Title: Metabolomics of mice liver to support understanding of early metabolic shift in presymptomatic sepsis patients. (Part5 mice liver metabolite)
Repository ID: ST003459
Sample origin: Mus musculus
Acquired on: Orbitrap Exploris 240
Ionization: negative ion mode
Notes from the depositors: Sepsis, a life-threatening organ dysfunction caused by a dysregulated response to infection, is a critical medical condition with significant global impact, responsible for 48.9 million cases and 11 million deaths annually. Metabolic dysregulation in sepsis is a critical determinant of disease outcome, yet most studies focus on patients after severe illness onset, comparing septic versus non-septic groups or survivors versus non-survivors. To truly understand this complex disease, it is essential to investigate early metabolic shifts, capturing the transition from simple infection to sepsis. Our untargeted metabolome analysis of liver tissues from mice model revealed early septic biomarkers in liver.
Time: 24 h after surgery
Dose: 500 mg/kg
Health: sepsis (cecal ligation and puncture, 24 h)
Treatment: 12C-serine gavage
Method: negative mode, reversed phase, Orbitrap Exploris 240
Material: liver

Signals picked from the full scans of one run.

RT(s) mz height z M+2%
680 204.897 3.0e4 - -
680 206.979 3.0e4 - -
681 146.884 4.1e4 - -
681 669.749 3.7e4 - -
681 325.907 3.2e4 - -
681 538.801 2.9e4 - -
681 539.826 2.9e4 - -
681 278.890 5.2e4 - -
682 464.803 3.8e4 - -
682 498.850 3.6e4 - -
682 617.766 3.1e4 - -
682 398.886 3.1e4 - -
683 349.903 4.5e4 - -
683 244.884 4.2e4 - -
683 147.939 3.0e4 - -
683 367.877 3.1e4 - -
683 582.881 2.9e4 - -
684 238.858 3.7e4 - -
684 114.949 3.2e4 - -
684 466.834 2.8e4 - -
685 162.934 4.0e4 - -
685 616.769 3.9e4 - -
685 394.817 2.9e4 - -
685 860.677 2.8e4 - -
685 102.933 8.1e4 - -
685 266.896 4.3e4 - -
685 342.825 3.2e4 - -
685 355.849 3.2e4 - -
686 507.876 4.2e4 - -
686 372.901 4.0e4 - -
686 437.814 3.9e4 - -
686 426.829 3.4e4 - -
686 525.772 2.8e4 - -
687 175.962 7.1e4 - -
687 128.871 3.8e4 - -
687 235.827 3.7e4 - -
687 141.936 3.6e4 - -
687 203.074 3.4e4 - -
687 147.942 3.4e4 - -
687 202.929 3.0e4 - -
687 342.854 3.0e4 - -
687 219.951 1.4e5 - -
687 206.966 2.9e4 - -
688 556.720 3.9e4 - -
688 101.981 3.3e4 - -
688 343.893 3.0e4 - -
689 177.952 2.8e4 - -
689 520.911 2.8e4 - -
689 335.881 3.3e4 - -
689 350.858 2.9e4 - -
690 228.897 3.7e4 - -
690 517.779 3.3e4 - -
690 147.935 3.2e4 - -
690 130.984 3.0e4 - -
690 527.808 3.0e4 - -
690 786.672 2.8e4 - -
690 778.711 3.7e4 - -
690 319.890 3.6e4 - -
690 292.883 3.3e4 - -
690 214.880 2.8e4 - -
691 147.942 4.2e4 - -
691 327.906 3.6e4 - -
691 402.851 3.2e4 - -
692 219.951 1.2e5 - -
692 102.934 7.1e4 - -
692 793.691 4.5e4 - -
692 330.899 3.9e4 - -
692 155.897 3.8e4 - -
692 238.859 3.6e4 - -
692 306.908 3.0e4 - -
692 128.871 2.8e4 - -
692 541.824 3.7e4 - -
692 538.801 3.5e4 - -
692 466.834 2.8e4 - -
693 248.922 4.4e4 - -
694 466.796 3.3e4 - -
694 236.879 2.9e4 - -
694 101.981 4.9e4 - -
694 463.891 4.0e4 - -
694 426.829 3.8e4 - -
694 488.778 3.6e4 - -
694 211.925 2.8e4 - -
694 450.842 2.8e4 - -
695 271.228 4.4e4 - -
695 220.945 3.6e4 - -
695 516.823 3.3e4 - -
696 182.902 4.4e4 - -
696 147.935 4.0e4 - -
696 204.974 3.0e4 - -
696 223.902 1.5e5 - -
696 201.867 5.0e4 - -
696 104.929 4.5e4 - -
696 624.708 3.5e4 - -
696 142.929 3.5e4 - -
696 131.944 3.5e4 - -
696 498.851 3.4e4 - -
696 290.890 3.2e4 - -
696 284.878 3.0e4 - -
697 171.947 4.6e4 - -
697 418.846 4.6e4 - -
